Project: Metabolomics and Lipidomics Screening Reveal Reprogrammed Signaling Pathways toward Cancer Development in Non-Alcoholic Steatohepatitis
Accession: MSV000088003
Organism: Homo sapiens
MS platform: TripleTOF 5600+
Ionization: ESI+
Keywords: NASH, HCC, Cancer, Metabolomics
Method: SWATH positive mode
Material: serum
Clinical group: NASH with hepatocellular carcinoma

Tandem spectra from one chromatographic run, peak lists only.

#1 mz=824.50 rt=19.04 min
822.577 ... 2825
821.550 ... 2839
820.582 ... 6123
819.570 ... 4036
819.444 ... 3254
818.604 ... 3279
818.502 ... 3918
813.492 ... 3164
812.493 ... 7500
811.481 ... 10000
810.543 ... 6631
808.462 ... 2590
807.598 ... 4243
806.569 ... 8345
803.503 ... 2593
802.529 ... 3127
562.325 ... 3708
551.502 ... 2773

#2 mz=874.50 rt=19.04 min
872.473 ... 6245
871.544 ... 9507
871.369 ... 5005
869.572 ... 10000
867.454 ... 6758
866.656 ... 6440
864.631 ... 7949
863.561 ... 5210
861.543 ... 5713
857.516 ... 5957
856.507 ... 9395
855.539 ... 7451
855.478 ... 6929
854.571 ... 8447
850.808 ... 6440
627.523 ... 5947
577.515 ... 7744
562.326 ... 6855

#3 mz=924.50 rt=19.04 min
922.583 ... 10000
921.578 ... 4324
921.344 ... 3740
919.543 ... 5259
919.425 ... 5068
914.637 ... 3555
913.578 ... 3557
910.576 ... 4089
909.500 ... 5049
906.487 ... 6323
906.227 ... 3899
905.513 ... 4080
904.477 ... 3706
903.556 ... 4644
900.561 ... 5024
628.539 ... 4192
627.548 ... 4043
562.324 ... 7217

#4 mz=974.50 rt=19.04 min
972.572 ... 4241
968.554 ... 4683
967.589 ... 2964
966.618 ... 2795
964.143 ... 3118
963.559 ... 10000
962.159 ... 4988
960.432 ... 2786
960.154 ... 2952
959.618 ... 2786
957.601 ... 3740
957.187 ... 3110
952.653 ... 4031
952.030 ... 2773
951.581 ... 2932
844.247 ... 3074
674.401 ... 2739
562.333 ... 5137

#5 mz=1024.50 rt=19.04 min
1019.629 ... 4072
1014.633 ... 5205
1013.563 ... 3701
1012.532 ... 2213
1010.632 ... 2581
1010.492 ... 2949
1009.501 ... 2211
1008.592 ... 2766
1007.580 ... 10000
1006.656 ... 2207
1005.471 ... 2590
1002.139 ... 3679
1001.472 ... 2201
886.212 ... 4175
741.528 ... 1909
562.335 ... 7476
546.360 ... 5869
503.257 ... 2354

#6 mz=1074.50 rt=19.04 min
1072.529 ... 3179
1071.880 ... 1262
1071.509 ... 5288
1069.550 ... 1394
1068.616 ... 1334
1066.524 ... 1260
1065.820 ... 1013
1065.594 ... 1078
1064.675 ... 1007
1064.030 ... 1006
1061.891 ... 1131
1060.685 ... 1266
1055.587 ... 1323
1054.627 ... 1320
1053.638 ... 1829
1052.606 ... 6118
1051.603 ... 10000
562.325 ... 2534

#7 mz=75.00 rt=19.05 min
70.063 ... 465
69.042 ... 1456
61.027 ... 1334
59.048 ... 10000
53.039 ... 558
53.001 ... 903

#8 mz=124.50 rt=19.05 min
122.094 ... 1732
121.030 ... 1250
119.090 ... 1212
118.087 ... 10000
114.092 ... 1840
109.010 ... 1026
107.070 ... 768
93.056 ... 1212
91.056 ... 1047
81.055 ... 704
77.040 ... 1857
73.066 ... 1610
72.082 ... 2262
65.039 ... 3533
59.073 ... 2021
59.050 ... 6079
58.065 ... 8101
51.023 ... 756

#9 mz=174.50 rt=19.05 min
170.097 ... 1343
163.040 ... 1406
162.109 ... 2146
159.079 ... 822
158.154 ... 10000
158.098 ... 1805
152.146 ... 935
152.061 ... 1678
150.027 ... 1018
149.023 ... 2827
135.044 ... 1793
130.069 ... 1113
121.027 ... 992
117.065 ... 846
102.088 ... 1261
73.063 ... 837
59.049 ... 902
57.070 ... 851

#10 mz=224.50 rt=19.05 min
222.113 ... 2448
220.183 ... 2428
219.170 ... 2205
217.103 ... 2345
207.170 ... 1958
206.154 ... 1881
205.157 ... 7832
177.123 ... 2551
177.054 ... 2307
174.065 ... 1854
169.098 ... 2122
165.052 ... 2590
159.063 ... 2720
149.022 ... 10000
140.997 ... 2007
93.068 ... 2537
81.068 ... 1689
73.064 ... 2688

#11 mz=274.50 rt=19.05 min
259.194 ... 423
256.299 ... 1259
205.085 ... 761
150.025 ... 1061
149.022 ... 10000
129.053 ... 494
121.026 ... 423

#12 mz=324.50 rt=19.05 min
320.229 ... 1243
319.224 ... 2896
318.303 ... 1925
317.119 ... 1442
313.236 ... 2322
304.303 ... 3708
301.144 ... 1376
297.240 ... 1765
279.232 ... 3677
261.217 ... 1328
241.277 ... 1914
240.269 ... 10000
163.075 ... 2134
147.081 ... 3491
113.058 ... 1210
112.896 ... 2477
91.054 ... 6401
58.065 ... 2256

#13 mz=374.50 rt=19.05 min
367.230 ... 2742
365.145 ... 2793
356.287 ... 3486
355.287 ... 10000
352.317 ... 2328
351.197 ... 3276
347.259 ... 2659
323.258 ... 2340
319.262 ... 2268
305.247 ... 3049
299.166 ... 3579
279.231 ... 2927
259.188 ... 2247
221.154 ... 5034
199.075 ... 3411
163.077 ... 7959
161.133 ... 3232
149.023 ... 9219

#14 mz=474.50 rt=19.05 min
464.334 ... 4102
463.341 ... 8214
460.311 ... 3566
459.304 ... 5180
457.293 ... 5694
453.325 ... 3647
452.314 ... 4246
447.345 ... 3669
446.126 ... 4976
445.327 ... 3996
445.120 ... 7534
429.088 ... 6750
419.322 ... 3996
417.299 ... 4660
341.307 ... 8726
341.018 ... 10000
227.200 ... 5678
184.072 ... 5395

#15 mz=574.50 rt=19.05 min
572.342 ... 847
571.319 ... 1179
569.324 ... 683
568.391 ... 681
565.343 ... 1304
564.328 ... 2064
563.330 ... 4221
562.323 ... 10000
561.483 ... 712
561.311 ... 1088
560.308 ... 511
559.468 ... 636
551.633 ... 615
550.621 ... 1417
504.258 ... 606
503.252 ... 1964
162.955 ... 651
157.120 ... 582

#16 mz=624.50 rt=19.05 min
621.392 ... 3010
620.387 ... 5073
619.485 ... 2454
619.382 ... 10000
617.451 ... 3799
616.178 ... 2029
615.440 ... 4478
613.424 ... 1991
613.182 ... 2664
612.185 ... 4033
611.186 ... 7056
610.185 ... 8760
607.372 ... 2654
603.411 ... 2328
600.464 ... 2031
562.333 ... 2573
355.071 ... 5522
221.083 ... 2446

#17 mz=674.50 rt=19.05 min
665.434 ... 6543
664.467 ... 4841
663.423 ... 3845
661.405 ... 4036
660.416 ... 2549
659.382 ... 3540
655.422 ... 5298
654.420 ... 10000
653.453 ... 4304
653.335 ... 2888
652.444 ... 4016
651.427 ... 6602
637.403 ... 2563
461.366 ... 5464
443.355 ... 3665
429.091 ... 3884
184.076 ... 6577
165.092 ... 5537

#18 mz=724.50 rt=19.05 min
719.409 ... 1400
718.553 ... 1283
717.564 ... 1263
713.322 ... 1558
712.541 ... 1133
710.459 ... 833
709.456 ... 1231
705.587 ... 1844
704.587 ... 4771
704.380 ... 927
703.576 ... 9766
702.502 ... 1965
701.556 ... 854
701.406 ... 757
685.468 ... 885
562.330 ... 1220
227.198 ... 1462
184.073 ... 10000

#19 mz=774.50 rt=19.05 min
771.468 ... 3042
769.494 ... 3491
769.435 ... 2546
768.483 ... 7476
767.448 ... 10000
760.232 ... 3206
759.217 ... 5166
758.224 ... 7017
757.548 ... 6660
756.546 ... 7344
755.484 ... 2776
754.483 ... 2607
754.417 ... 2517
753.478 ... 4966
752.506 ... 3865
575.466 ... 2786
562.325 ... 3125
184.073 ... 8311

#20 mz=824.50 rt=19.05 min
821.551 ... 3740
819.504 ... 4504
818.499 ... 3335
816.562 ... 4868
814.611 ... 2693
814.494 ... 2832
811.479 ... 10000
810.571 ... 3975
809.542 ... 2690
808.563 ... 3823
807.571 ... 4597
806.568 ... 6147
804.461 ... 3293
802.578 ... 2791
800.570 ... 4319
562.326 ... 6416
546.360 ... 2847
184.073 ... 3486

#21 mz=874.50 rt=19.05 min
871.210 ... 4075
869.564 ... 6606
866.552 ... 4231
861.498 ... 3677
860.536 ... 3853
860.433 ... 6553
858.517 ... 5977
856.626 ... 4590
855.539 ... 10000
853.483 ... 4424
851.537 ... 5366
851.448 ... 4800
850.654 ... 4202
680.398 ... 5312
650.527 ... 4536
618.439 ... 3599
562.326 ... 6099
546.366 ... 3853

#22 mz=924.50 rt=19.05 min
922.585 ... 6606
919.545 ... 6611
913.516 ... 4221
912.560 ... 4219
908.984 ... 5083
907.526 ... 4434
906.244 ... 5928
903.496 ... 6562
903.089 ... 5034
902.007 ... 4441
901.546 ... 7158
901.037 ... 4438
900.587 ... 9219
764.325 ... 5244
696.367 ... 5010
563.338 ... 6509
562.329 ... 10000
546.354 ... 4912

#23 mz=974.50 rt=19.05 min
964.561 ... 4929
963.586 ... 2988
963.534 ... 3132
962.534 ... 2983
960.143 ... 2961
958.148 ... 2827
957.686 ... 2661
957.512 ... 6416
956.587 ... 3564
952.697 ... 4165
920.197 ... 2629
902.202 ... 3618
900.157 ... 3601
696.364 ... 2522
563.327 ... 3435
562.323 ... 10000
547.371 ... 2688
546.352 ... 2930

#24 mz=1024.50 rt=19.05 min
1022.597 ... 1976
1020.594 ... 2423
1019.626 ... 3018
1017.652 ... 3943
1015.689 ... 2410
1014.670 ... 2423
1013.637 ... 1805
1010.623 ... 3621
1010.547 ... 2404
1008.587 ... 6343
1007.603 ... 10000
1006.612 ... 4053
1002.639 ... 2095
564.326 ... 1917
563.324 ... 4868
562.322 ... 9619
546.355 ... 2225
504.302 ... 1910

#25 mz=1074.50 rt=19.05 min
1072.522 ... 1486
1071.536 ... 2920
1070.619 ... 842
1066.616 ... 946
1065.519 ... 1271
1064.630 ... 840
1058.664 ... 894
1057.677 ... 1256
1057.045 ... 942
1056.081 ... 790
1055.570 ... 1995
1054.736 ... 836
1053.696 ... 1261
1053.615 ... 1312
1052.619 ... 5630
1051.609 ... 10000
562.323 ... 1696
546.345 ... 829

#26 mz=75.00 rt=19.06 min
72.080 ... 2279
70.065 ... 989
69.046 ... 1510
65.039 ... 512
61.036 ... 673
60.079 ... 598
60.053 ... 1539
59.050 ... 10000
58.068 ... 508
55.054 ... 439
53.002 ... 1393

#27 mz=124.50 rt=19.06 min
122.096 ... 1649
121.029 ... 1863
119.092 ... 1448
118.087 ... 10000
114.091 ... 1118
109.009 ... 1724
108.081 ... 1133
107.065 ... 1166
93.059 ... 1403
91.054 ... 1233
77.039 ... 1133
73.066 ... 1141
72.082 ... 1772
65.038 ... 2062
59.073 ... 1801
59.050 ... 3828
58.065 ... 7344
57.069 ... 900

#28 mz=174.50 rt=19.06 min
170.095 ... 1260
165.086 ... 1046
162.114 ... 1803
161.096 ... 1644
158.155 ... 10000
157.088 ... 1202
152.145 ... 1372
149.023 ... 3875
135.101 ... 1793
135.044 ... 3528
134.094 ... 1683
133.066 ... 1183
129.068 ... 1404
128.061 ... 1159
107.062 ... 1406
105.071 ... 1239
102.088 ... 1190
77.039 ... 1194

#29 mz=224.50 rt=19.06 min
222.111 ... 3015
220.183 ... 3689
217.151 ... 2188
215.145 ... 2301
212.122 ... 2107
206.159 ... 2908
205.157 ... 8442
202.132 ... 2297
177.126 ... 2085
173.082 ... 2343
159.064 ... 3020
155.074 ... 2167
149.023 ... 10000
148.110 ... 2202
145.101 ... 3245
135.117 ... 2405
91.053 ... 2255
73.064 ... 2227

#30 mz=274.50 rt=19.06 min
270.290 ... 548
256.298 ... 1041
205.086 ... 585
150.025 ... 1018
149.022 ... 10000
147.116 ... 496
129.052 ... 577
121.025 ... 411
57.068 ... 472

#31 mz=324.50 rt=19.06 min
319.225 ... 3125
317.116 ... 1494
313.236 ... 1974
312.327 ... 2932
304.303 ... 5176
297.244 ... 1840
280.240 ... 1908
279.232 ... 4932
240.270 ... 10000
212.239 ... 1357
199.168 ... 1440
163.077 ... 2117
147.081 ... 4971
133.090 ... 1598
112.895 ... 2505
91.054 ... 8765
69.070 ... 1483
58.065 ... 2549

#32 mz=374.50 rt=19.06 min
365.272 ... 2915
363.248 ... 3088
356.290 ... 4336
355.282 ... 10000
355.074 ... 3396
352.325 ... 2917
351.194 ... 2622
341.275 ... 2411
335.277 ... 3357
331.262 ... 2878
299.162 ... 5405
221.157 ... 3650
199.077 ... 2896
163.074 ... 8667
161.131 ... 2382
149.023 ... 9556
147.078 ... 2296
133.097 ... 2871

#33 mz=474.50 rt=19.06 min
465.334 ... 5400
463.342 ... 9663
461.324 ... 8657
459.309 ... 8130
457.294 ... 4668
453.330 ... 4346
447.349 ... 5864
445.327 ... 5884
445.123 ... 9038
437.334 ... 3977
429.333 ... 4685
429.089 ... 5752
419.318 ... 5464
417.309 ... 4065
341.305 ... 10000
341.020 ... 8623
227.200 ... 7070
184.072 ... 6440

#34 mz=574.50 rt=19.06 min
571.328 ... 975
569.426 ... 628
569.329 ... 482
568.394 ... 474
565.340 ... 1225
564.331 ... 2043
563.331 ... 3992
562.330 ... 10000
561.488 ... 714
561.329 ... 740
560.467 ... 452
559.470 ... 701
559.379 ... 465
551.634 ... 435
550.628 ... 1178
504.254 ... 586
503.254 ... 2373
162.956 ... 527

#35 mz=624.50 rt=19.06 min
620.386 ... 2769
619.491 ... 2018
619.383 ... 7900
617.447 ... 2012
616.184 ... 2311
615.435 ... 4092
613.192 ... 2450
612.185 ... 5396
611.185 ... 6162
610.464 ... 1907
610.184 ... 10000
609.359 ... 2145
606.368 ... 2173
605.345 ... 1919
603.410 ... 2140
562.330 ... 3523
356.070 ... 3013
355.071 ... 7202

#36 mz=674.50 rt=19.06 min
664.463 ... 2961
663.412 ... 3167
661.435 ... 3210
660.383 ... 2460
659.382 ... 4441
657.416 ... 3047
655.423 ... 5723
654.420 ... 10000
653.443 ... 2981
652.450 ... 4370
651.457 ... 2720
562.324 ... 2861
462.368 ... 2164
461.362 ... 7676
443.350 ... 4402
429.085 ... 2460
184.073 ... 4619
165.090 ... 5400

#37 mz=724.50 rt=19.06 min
716.492 ... 616
716.270 ... 670
713.308 ... 616
710.462 ... 1065
709.439 ... 964
708.479 ... 641
707.408 ... 746
706.563 ... 1013
705.506 ... 614
704.574 ... 5479
704.251 ... 809
703.569 ... 10000
703.456 ... 828
702.491 ... 2649
701.545 ... 931
562.322 ... 835
227.201 ... 1038
184.073 ... 6475

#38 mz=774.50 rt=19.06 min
770.494 ... 1978
769.546 ... 1915
769.482 ... 1987
768.485 ... 5244
767.463 ... 10000
766.475 ... 2113
760.228 ... 2888
759.225 ... 4009
758.574 ... 1833
758.225 ... 4575
757.540 ... 1829
756.545 ... 5977
754.497 ... 2646
753.464 ... 4272
752.523 ... 2517
750.534 ... 2091
562.322 ... 2241
184.075 ... 6880

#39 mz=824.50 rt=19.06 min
820.594 ... 3381
818.611 ... 3152
818.513 ... 5723
816.595 ... 3254
814.519 ... 3252
813.511 ... 5000
812.504 ... 5576
811.494 ... 10000
810.526 ... 6382
808.514 ... 4285
807.561 ... 5669
806.571 ... 6138
805.549 ... 2993
804.537 ... 3577
802.586 ... 5312
802.521 ... 3230
562.327 ... 8418
184.073 ... 3323

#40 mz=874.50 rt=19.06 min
872.548 ... 3445
872.427 ... 2134
871.566 ... 3201
869.572 ... 4126
869.500 ... 2142
862.605 ... 2539
860.566 ... 2786
858.537 ... 2532
856.530 ... 2205
855.597 ... 2279
855.492 ... 3020
854.577 ... 10000
853.605 ... 2683
851.514 ... 2515
850.581 ... 2512
579.539 ... 2620
562.323 ... 6133
546.351 ... 3979

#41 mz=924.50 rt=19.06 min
922.005 ... 4846
920.505 ... 2423
919.543 ... 2534
915.388 ... 2976
914.735 ... 2759
911.573 ... 3196
909.591 ... 2747
908.868 ... 2402
908.638 ... 2751
907.542 ... 2644
906.281 ... 3425
905.012 ... 3547
903.437 ... 2739
901.520 ... 3318
636.427 ... 2598
563.331 ... 2886
562.321 ... 10000
546.359 ... 4636

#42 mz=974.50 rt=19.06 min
972.153 ... 2676
970.432 ... 2666
965.551 ... 5684
964.572 ... 5005
964.272 ... 3682
963.575 ... 6699
958.551 ... 3684
956.587 ... 6001
953.593 ... 2974
952.675 ... 2673
952.484 ... 6299
951.551 ... 2993
932.161 ... 2939
904.190 ... 3562
900.188 ... 3557
563.334 ... 4485
562.331 ... 10000
546.354 ... 6421

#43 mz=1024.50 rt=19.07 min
1022.442 ... 2021
1020.682 ... 1469
1020.560 ... 1652
1017.970 ... 1479
1013.634 ... 2485
1010.611 ... 1559
1010.529 ... 1461
1009.602 ... 2573
1009.470 ... 1460
1008.657 ... 1744
1008.603 ... 3767
1007.596 ... 5249
1005.574 ... 1639
1003.551 ... 1638
563.323 ... 2615
562.328 ... 10000
546.350 ... 1696
503.255 ... 2076

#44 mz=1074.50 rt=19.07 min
1072.722 ... 814
1072.539 ... 1683
1071.526 ... 2605
1070.625 ... 701
1068.958 ... 1300
1061.558 ... 750
1059.691 ... 1819
1058.673 ... 749
1057.730 ... 1176
1056.572 ... 646
1054.655 ... 862
1053.623 ... 2527
1052.636 ... 4946
1051.615 ... 10000
1050.607 ... 1022
562.329 ... 2048
546.353 ... 848
504.248 ... 781

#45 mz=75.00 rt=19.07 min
73.066 ... 496
72.082 ... 745
70.067 ... 914
69.045 ... 2849
65.037 ... 582
61.034 ... 1113
60.046 ... 1046
59.049 ... 10000
55.054 ... 404
53.003 ... 1464

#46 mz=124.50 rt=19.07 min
122.095 ... 812
121.104 ... 1512
121.027 ... 1666
120.077 ... 882
119.089 ... 809
118.086 ... 10000
109.009 ... 1437
108.082 ... 977
107.070 ... 1148
91.052 ... 1960
79.054 ... 1342
73.064 ... 1753
72.080 ... 2686
67.053 ... 910
65.037 ... 2258
59.072 ... 2073
59.049 ... 5820
58.064 ... 5781

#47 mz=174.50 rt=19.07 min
171.148 ... 1633
170.096 ... 1333
163.038 ... 2498
162.113 ... 1586
158.154 ... 10000
158.090 ... 1759
152.148 ... 1179
149.022 ... 4329
135.102 ... 1302
135.043 ... 3118
133.068 ... 1512
115.054 ... 1133
107.049 ... 2155
102.092 ... 1293
91.053 ... 1219
81.070 ... 1241
73.065 ... 1366
57.069 ... 1431

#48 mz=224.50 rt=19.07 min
222.121 ... 1757
221.192 ... 1659
220.183 ... 3638
219.175 ... 1788
217.112 ... 2739
214.095 ... 1716
213.148 ... 1401
207.162 ... 1956
206.161 ... 3181
205.159 ... 10000
165.058 ... 1987
159.066 ... 2505
149.023 ... 5762
145.100 ... 2054
133.100 ... 1428
93.068 ... 1467
91.054 ... 1503
73.065 ... 1459

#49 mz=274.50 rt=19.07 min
256.300 ... 1422
205.087 ... 572
150.026 ... 1234
149.023 ... 10000
57.069 ... 451

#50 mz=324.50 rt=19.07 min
319.226 ... 5762
318.130 ... 1556
317.121 ... 3208
313.239 ... 3467
305.310 ... 1748
304.299 ... 10000
301.138 ... 1835
297.246 ... 3645
280.238 ... 1830
279.233 ... 7080
241.276 ... 1769
240.270 ... 8242
163.076 ... 2255
147.082 ... 4148
133.100 ... 1620
112.894 ... 2671
91.054 ... 6250
58.066 ... 2151

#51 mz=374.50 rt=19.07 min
359.260 ... 2391
356.288 ... 2595
355.283 ... 10000
355.069 ... 3706
353.243 ... 2365
351.192 ... 4089
341.255 ... 3286
331.262 ... 2607
323.261 ... 2683
299.160 ... 4124
221.152 ... 7275
199.072 ... 2756
163.073 ... 7852
161.133 ... 2942
149.023 ... 9082
147.116 ... 2656
133.095 ... 2588
129.052 ... 2444

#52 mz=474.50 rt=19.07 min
465.341 ... 4875
463.346 ... 4768
461.326 ... 4756
459.305 ... 7354
457.256 ... 7764
453.316 ... 3826
452.325 ... 4458
447.351 ... 3899
445.333 ... 4675
445.119 ... 10000
443.310 ... 3701
429.088 ... 5269
417.304 ... 4893
401.305 ... 4250
341.304 ... 7676
341.019 ... 8262
227.199 ... 4324
184.073 ... 5054

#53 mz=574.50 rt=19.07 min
572.340 ... 495
571.334 ... 776
569.329 ... 470
565.343 ... 979
564.333 ... 1973
563.335 ... 3992
562.330 ... 10000
561.496 ... 485
561.320 ... 1185
559.472 ... 617
555.347 ... 662
551.628 ... 552
550.631 ... 1001
504.265 ... 451
503.257 ... 2654
162.956 ... 643

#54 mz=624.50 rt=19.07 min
621.385 ... 3030
620.450 ... 3298
620.380 ... 2725
619.479 ... 2781
619.377 ... 7368
618.462 ... 2405
617.447 ... 4045
616.450 ... 2603
616.186 ... 3486
615.432 ... 5166
612.182 ... 4150
611.185 ... 6245
610.183 ... 10000
608.458 ... 2620
605.339 ... 2847
603.399 ... 2437
562.328 ... 4536
355.070 ... 5806

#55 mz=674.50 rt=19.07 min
665.443 ... 2039
664.442 ... 2463
663.402 ... 2625
659.377 ... 3254
658.411 ... 2029
655.424 ... 4370
655.320 ... 1969
654.415 ... 10000
653.442 ... 2181
652.456 ... 4043
562.326 ... 2961
461.363 ... 7583
444.354 ... 2637
443.350 ... 6387
429.092 ... 2676
355.069 ... 2234
184.072 ... 4353
165.091 ... 6724

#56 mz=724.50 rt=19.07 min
721.487 ... 740
718.538 ... 928
717.566 ... 909
713.337 ... 1340
712.809 ... 754
712.544 ... 757
709.451 ... 1720
708.492 ... 1259
705.584 ... 1194
704.574 ... 4473
703.572 ... 10000
702.495 ... 2646
701.550 ... 878
682.468 ... 760
563.330 ... 727
562.322 ... 1477
227.198 ... 1434
184.072 ... 7227

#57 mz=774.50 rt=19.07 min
768.503 ... 6587
767.455 ... 8003
766.479 ... 3665
765.468 ... 2578
760.504 ... 2478
759.232 ... 6792
757.565 ... 3811
757.155 ... 2561
756.556 ... 9595
755.507 ... 2561
754.562 ... 2474
754.495 ... 3225
754.324 ... 2460
753.481 ... 3633
752.541 ... 5039
751.588 ... 2388
562.327 ... 3640
184.073 ... 10000

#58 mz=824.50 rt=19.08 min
822.611 ... 4287
820.599 ... 6992
819.503 ... 7817
818.495 ... 7231
813.529 ... 3347
813.406 ... 4551
812.496 ... 4136
811.542 ... 4805
811.488 ... 3479
807.564 ... 4790
806.569 ... 10000
804.532 ... 3975
803.587 ... 3320
802.477 ... 3721
793.506 ... 3940
562.324 ... 6807
546.357 ... 5918
184.072 ... 3635

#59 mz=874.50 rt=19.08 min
870.584 ... 3450
869.560 ... 3970
865.606 ... 3149
864.611 ... 4758
859.470 ... 3284
859.010 ... 2876
858.530 ... 5107
856.537 ... 3140
855.576 ... 5127
855.478 ... 3149
854.604 ... 4197
853.600 ... 4590
676.409 ... 3247
664.465 ... 2759
602.478 ... 3184
563.331 ... 3635
562.326 ... 10000
546.351 ... 3772

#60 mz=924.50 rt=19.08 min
921.644 ... 3306
921.536 ... 2050
921.404 ... 2722
920.584 ... 2155
919.543 ... 3716
912.515 ... 2040
909.642 ... 2532
908.640 ... 2318
906.679 ... 2893
901.551 ... 2323
810.289 ... 1931
752.323 ... 2734
692.376 ... 2710
676.392 ... 2345
662.419 ... 2079
563.330 ... 4062
562.325 ... 10000
546.358 ... 3398

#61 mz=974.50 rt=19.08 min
972.664 ... 1775
971.650 ... 2274
964.551 ... 1774
963.570 ... 2979
962.168 ... 1407
960.129 ... 1342
959.504 ... 1554
956.163 ... 1123
952.652 ... 1265
944.197 ... 1122
902.227 ... 1234
900.231 ... 1030
564.328 ... 1519
563.326 ... 1960
562.321 ... 10000
558.472 ... 1027
547.344 ... 1062
546.363 ... 3696

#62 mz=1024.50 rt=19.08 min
1016.851 ... 1479
1013.641 ... 2954
1010.659 ... 1843
1010.614 ... 1843
1009.598 ... 4270
1008.601 ... 4558
1007.602 ... 7617
1006.708 ... 1472
1006.260 ... 2391
1004.515 ... 1838
1002.666 ... 2952
1001.468 ... 1652
960.143 ... 1438
942.211 ... 1615
564.347 ... 1451
563.335 ... 3757
562.331 ... 10000
546.356 ... 3350

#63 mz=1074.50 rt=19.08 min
1072.539 ... 1096
1071.519 ... 2246
1071.453 ... 1455
1068.633 ... 825
1061.625 ... 828
1058.378 ... 1086
1055.671 ... 1025
1054.739 ... 1290
1054.631 ... 1131
1053.640 ... 3259
1053.077 ... 1084
1052.625 ... 5049
1051.624 ... 10000
1050.593 ... 2266
563.335 ... 944
562.332 ... 3799
558.351 ... 820
546.348 ... 1824

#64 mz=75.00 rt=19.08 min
70.066 ... 703
69.045 ... 2479
61.027 ... 873
60.048 ... 1001
59.049 ... 10000
58.060 ... 699
57.035 ... 540
53.040 ... 575
53.002 ... 781

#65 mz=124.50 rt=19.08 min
122.094 ... 1744
121.028 ... 2883
119.088 ... 1115
118.085 ... 10000
114.090 ... 1460
109.011 ... 898
103.052 ... 800
91.053 ... 1099
79.052 ... 1152
77.038 ... 1009
73.065 ... 1741
72.080 ... 1881
67.054 ... 821
65.038 ... 1929
59.073 ... 1764
59.048 ... 4189
58.064 ... 4824
55.055 ... 1014

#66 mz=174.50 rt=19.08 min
170.089 ... 1312
163.125 ... 1667
162.113 ... 2092
159.155 ... 2081
158.154 ... 10000
150.027 ... 1326
149.025 ... 4292
135.096 ... 1866
135.044 ... 2954
133.067 ... 1461
107.052 ... 1799
105.072 ... 1532
93.066 ... 2017
91.053 ... 1318
81.070 ... 1414
77.039 ... 1409
73.066 ... 1696
69.068 ... 1304

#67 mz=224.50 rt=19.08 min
222.117 ... 2629
220.183 ... 3914
219.178 ... 2372
217.110 ... 3567
207.168 ... 1884
205.160 ... 10000
177.054 ... 1830
165.057 ... 3445
159.066 ... 2598
158.029 ... 2549
149.024 ... 9702
141.003 ... 1981
135.118 ... 1863
133.103 ... 1886
129.070 ... 1854
93.070 ... 1896
91.056 ... 1805
77.038 ... 2040

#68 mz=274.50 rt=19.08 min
256.303 ... 976
205.087 ... 691
150.026 ... 1245
149.024 ... 10000

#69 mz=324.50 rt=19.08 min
319.223 ... 4988
317.242 ... 1772
317.121 ... 2101
313.287 ... 1266
312.318 ... 1323
304.301 ... 6582
297.247 ... 2844
280.235 ... 1458
279.232 ... 4517
240.268 ... 10000
197.931 ... 1273
163.075 ... 2954
149.026 ... 1637
147.081 ... 5312
133.095 ... 1830
112.895 ... 1262
91.053 ... 4690
58.066 ... 1641

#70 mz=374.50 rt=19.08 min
365.287 ... 2644
365.148 ... 2355
359.255 ... 3647
355.282 ... 10000
355.074 ... 3076
353.262 ... 3347
347.266 ... 2164
335.261 ... 3079
323.259 ... 2264
317.256 ... 3037
305.245 ... 2335
299.162 ... 3188
279.233 ... 2396
266.997 ... 2343
221.153 ... 5723
163.076 ... 5132
161.133 ... 3767
149.023 ... 7065

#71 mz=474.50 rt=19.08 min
465.338 ... 4492
464.344 ... 4041
463.341 ... 8643
461.325 ... 4475
459.303 ... 7764
457.238 ... 4236
453.323 ... 3831
447.352 ... 4146
445.326 ... 6914
445.124 ... 7280
437.332 ... 3337
433.330 ... 3801
429.092 ... 5068
341.303 ... 10000
341.023 ... 8442
227.200 ... 4402
184.072 ... 5176
104.108 ... 3364

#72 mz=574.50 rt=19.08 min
572.347 ... 600
571.327 ... 806
569.428 ... 472
568.385 ... 415
565.328 ... 916
564.328 ... 2228
563.331 ... 5742
562.328 ... 10000
561.322 ... 638
559.465 ... 410
555.354 ... 526
550.629 ... 660
504.261 ... 776
503.257 ... 2612
162.955 ... 660

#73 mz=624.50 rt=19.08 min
621.396 ... 3147
620.397 ... 4319
619.474 ... 4319
619.388 ... 8276
617.456 ... 3557
616.432 ... 2898
616.180 ... 3333
615.435 ... 6792
612.182 ... 5898
611.188 ... 7090
610.185 ... 10000
609.348 ... 2766
607.386 ... 2375
604.411 ... 2947
603.387 ... 2479
562.327 ... 6616
356.067 ... 2479
355.071 ... 6641

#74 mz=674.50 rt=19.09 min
664.457 ... 3555
663.402 ... 2128
660.392 ... 2123
659.386 ... 3628
658.474 ... 3530
657.411 ... 3618
655.416 ... 6060
655.320 ... 1854
654.419 ... 10000
653.438 ... 4492
616.181 ... 2391
562.331 ... 2162
462.364 ... 3345
461.361 ... 8823
444.352 ... 2717
443.351 ... 7622
184.072 ... 4761
165.090 ... 7158
